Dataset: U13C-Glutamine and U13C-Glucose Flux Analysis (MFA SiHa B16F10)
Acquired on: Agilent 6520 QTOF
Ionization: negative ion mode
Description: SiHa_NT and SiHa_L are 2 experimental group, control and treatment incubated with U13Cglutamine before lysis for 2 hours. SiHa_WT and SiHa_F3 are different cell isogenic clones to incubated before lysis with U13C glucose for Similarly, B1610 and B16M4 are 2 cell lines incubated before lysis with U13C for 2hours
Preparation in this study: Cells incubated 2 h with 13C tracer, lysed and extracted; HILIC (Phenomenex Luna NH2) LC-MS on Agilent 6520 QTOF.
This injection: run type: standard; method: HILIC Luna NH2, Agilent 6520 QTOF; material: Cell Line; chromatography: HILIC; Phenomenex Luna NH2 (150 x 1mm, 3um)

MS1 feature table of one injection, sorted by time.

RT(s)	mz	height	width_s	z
1044	141.012	7.3e2	8	-
1045	160.893	1.5e3	34	-
1045	217.856	1.4e3	7	-
1045	372.811	1.3e3	13	-
1045	257.922	1.0e3	8	-
1045	136.892	8.5e2	13	-
1045	276.823	7.6e2	14	-
1046	429.837	1.3e3	65	-
1046	217.853	1.3e3	14	-
1046	332.852	9.7e2	20	-
1047	152.932	1.0e3	7	-
1047	325.005	1.0e3	26	-
1047	289.062	7.8e2	16	-
1048	235.111	1.3e3	62	-
1048	316.891	9.7e2	18	-
1048	353.862	7.5e2	7	-
1049	348.868	9.6e2	23	-
1049	404.235	9.4e2	7	-
1049	607.375	9.0e2	9	-
1049	375.859	8.8e2	31	-
1049	161.890	7.1e2	11	-
1050	196.033	8.0e2	13	-
1051	254.890	9.6e2	15	-
1052	198.906	7.8e2	16	-
1053	435.280	1.1e3	47	-
1053	211.078	8.0e2	33	-
1053	377.857	7.7e2	26	-
1054	435.276	1.1e3	23	-
1054	260.922	7.4e2	6	-
1054	493.316	7.1e2	7	-
1055	236.953	1.4e3	21	-
1055	318.149	1.0e3	120	-
1056	196.030	7.7e2	16	-
1058	254.957	7.6e2	29	-
1060	233.925	1.5e3	8	-
1061	152.930	1.2e3	18	-
1061	353.859	9.7e2	13	-
1061	260.918	8.8e2	14	-
1061	506.814	8.6e2	19	-
1062	294.886	1.1e3	8	-
1062	493.316	7.9e2	5	-
1063	491.297	8.0e2	13	-
1063	120.039	7.1e2	26	-
1064	304.169	1.1e3	60	-
1064	261.126	9.4e2	25	-
1064	146.031	8.8e2	15	-
1064	138.936	8.5e2	21	-
1065	192.070	1.1e3	34	-
1067	271.099	1.1e3	23	-
1067	377.189	7.1e2	44	-
1068	235.178	9.3e2	15	-
1068	146.028	8.6e2	35	-
1068	122.968	7.9e2	38	-
1068	519.328	7.9e2	25	-
1068	416.869	7.2e2	5	-
1069	581.365	1.0e3	39	-
1069	283.265	8.6e2	49	-
1070	418.255	7.5e2	6	-
1071	233.046	1.1e3	32	-
1071	288.912	8.8e2	9	-
1071	348.873	7.1e2	13	-
1071	363.204	7.1e2	42	-
1072	235.183	1.0e3	23	-
1072	445.289	8.1e2	17	-
1073	473.287	1.4e3	13	-
1074	432.264	1.7e3	246	-
1074	552.821	1.1e3	16	-
1074	208.070	1.0e3	46	-
1074	450.289	8.9e2	32	-
1074	253.020	8.5e2	9	-
1075	198.954	9.8e2	13	-
1076	463.286	8.1e2	11	-
1077	176.976	1.6e3	11	-
1077	137.937	8.7e2	43	-
1077	407.271	8.2e2	24	-
1077	493.313	8.1e2	31	-
1077	476.313	7.9e2	9	-
1078	429.841	9.0e2	10	-
1079	517.849	1.1e3	19	-
1079	406.245	9.8e2	34	-
1079	399.864	8.1e2	14	-
1079	506.812	8.1e2	57	1
1081	514.951	8.1e2	4	-
1082	235.112	1.2e3	54	-
1082	288.916	1.0e3	9	-
1083	261.128	1.1e3	20	-
1083	255.235	1.0e3	9	-
1083	265.004	7.8e2	24	-
1084	965.997	1.1e3	8	-
1084	519.337	7.6e2	8	-
1085	445.288	8.2e2	22	-
1086	260.916	8.6e2	8	-
1086	311.902	7.9e2	31	-
1086	450.293	7.9e2	7	-
1087	347.214	9.8e2	10	-
1087	171.139	7.7e2	31	-
1088	519.847	1.1e3	29	-
1088	177.036	1.0e3	8	-
1088	612.782	9.6e2	18	-
1088	441.873	8.2e2	41	-
